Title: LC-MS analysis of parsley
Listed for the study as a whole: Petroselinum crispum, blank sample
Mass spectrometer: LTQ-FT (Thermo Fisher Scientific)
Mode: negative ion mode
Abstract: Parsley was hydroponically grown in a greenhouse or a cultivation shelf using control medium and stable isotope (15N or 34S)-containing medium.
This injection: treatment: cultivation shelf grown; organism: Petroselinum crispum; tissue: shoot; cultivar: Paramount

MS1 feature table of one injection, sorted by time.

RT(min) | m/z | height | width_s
26.98 | 441.1611 | 6.7e4 | 20
26.98 | 461.1298 | 5.0e4 | 16
26.98 | 383.1557 | 2.1e4 | 13
27.02 | 327.1295 | 7.5e4 | 14
27.02 | 562.1189 | 3.6e4 | 16
27.02 | 407.1558 | 2.9e4 | 23
27.06 | 602.1253 | 4.5e4 | 14
27.13 | 641.1474 | 3.1e4 | 14
27.21 | 457.1561 | 4.1e4 | 41
27.24 | 911.2885 | 8.7e4 | 16
27.24 | 493.1561 | 7.3e4 | 18
27.24 | 447.1507 | 4.8e4 | 18
27.24 | 903.2988 | 3.4e4 | 14
27.24 | 369.1402 | 2.2e4 | 31
27.28 | 411.1506 | 9.4e4 | 23
27.28 | 589.1620 | 2.8e4 | 21
27.28 | 625.1525 | 2.4e4 | 21
27.32 | 741.2455 | 3.0e4 | 16
27.36 | 839.3033 | 2.7e4 | 23
27.36 | 657.2610 | 2.4e4 | 14
27.40 | 677.2506 | 6.5e4 | 14
27.44 | 383.1557 | 3.5e4 | 16
27.44 | 602.1253 | 3.1e4 | 15
27.44 | 501.1826 | 2.3e4 | 18
27.48 | 253.0929 | 1.2e5 | 17
27.48 | 267.1086 | 9.8e4 | 40
27.48 | 297.1191 | 4.8e4 | 33
27.48 | 641.1475 | 2.1e4 | 11
27.55 | 407.1558 | 4.1e4 | 12
27.55 | 539.1981 | 3.1e4 | 16
27.58 | 469.1198 | 7.3e4 | 20
27.58 | 347.0984 | 2.8e4 | 29
27.58 | 441.1613 | 2.2e4 | 20
27.64 | 547.1705 | 4.1e4 | 14
27.64 | 421.1351 | 3.7e4 | 16
27.64 | 553.1775 | 3.6e4 | 20
27.67 | 823.2716 | 5.8e4 | 14
27.67 | 533.1909 | 5.6e4 | 14
27.67 | 461.1300 | 4.1e4 | 12
27.67 | 563.1032 | 3.8e4 | 12
27.67 | 633.2614 | 3.1e4 | 16
27.67 | 542.2455 | 2.6e4 | 16
27.71 | 597.2038 | 7.0e4 | 15
27.71 | 399.1411 | 2.8e4 | 16
27.71 | 763.3241 | 2.2e4 | 13
27.74 | 753.3034 | 1.1e5 | 15
27.74 | 825.3242 | 4.5e4 | 17
27.74 | 760.2092 | 2.3e4 | 17
27.78 | 700.2668 | 3.3e4 | 17
27.81 | 411.1508 | 5.2e4 | 13
27.81 | 749.2358 | 3.1e4 | 11
27.81 | 911.2887 | 2.7e4 | 9
27.85 | 493.1563 | 9.6e4 | 13
27.85 | 789.2669 | 7.0e4 | 22
27.85 | 447.1509 | 5.5e4 | 13
27.85 | 903.2995 | 2.3e4 | 9
27.92 | 435.1145 | 4.7e4 | 14
27.98 | 391.1610 | 2.9e4 | 11
27.98 | 381.1766 | 2.8e4 | 9
28.01 | 267.1086 | 6.6e4 | 14
28.01 | 539.1982 | 3.6e4 | 10
28.04 | 705.2824 | 2.8e4 | 20
28.08 | 563.1031 | 2.6e4 | 12
28.11 | 825.3238 | 7.5e4 | 17
28.11 | 519.2145 | 4.3e4 | 20
28.11 | 843.1051 | 4.3e4 | 40
28.11 | 542.2453 | 4.0e4 | 14
28.11 | 614.7432 | 4.0e4 | 16
28.11 | 517.7213 | 3.9e4 | 18
28.11 | 823.2720 | 3.8e4 | 10
28.11 | 562.0761 | 3.8e4 | 16
28.11 | 562.9550 | 3.5e4 | 18
28.11 | 750.2101 | 3.5e4 | 18
28.11 | 547.1703 | 3.4e4 | 14
28.11 | 612.6511 | 3.3e4 | 16
28.11 | 516.9779 | 3.1e4 | 18
28.11 | 747.0970 | 3.0e4 | 18
28.11 | 748.6503 | 2.8e4 | 18
28.11 | 563.8365 | 2.6e4 | 16
28.11 | 690.9697 | 2.5e4 | 10
28.11 | 560.3267 | 2.5e4 | 16
28.11 | 481.1372 | 2.4e4 | 16
28.11 | 221.1033 | 2.3e4 | 14
28.11 | 673.2273 | 2.2e4 | 16
28.11 | 518.4668 | 2.2e4 | 16
28.11 | 555.1333 | 2.1e4 | 42
28.11 | 610.5733 | 2.1e4 | 16
28.15 | 389.1220 | 7.7e4 | 20
28.15 | 809.3294 | 6.7e4 | 14
28.15 | 483.1123 | 5.1e4 | 22
28.15 | 962.2571 | 4.0e4 | 18
28.15 | 964.8355 | 3.9e4 | 20
28.15 | 760.2092 | 3.7e4 | 16
28.15 | 967.4278 | 3.1e4 | 18
28.15 | 677.0249 | 2.9e4 | 16
28.15 | 587.1830 | 2.8e4 | 17
28.15 | 614.1983 | 2.7e4 | 15
28.15 | 1124.1282 | 2.7e4 | 18
28.15 | 1120.6297 | 2.7e4 | 20
28.15 | 959.6923 | 2.6e4 | 18
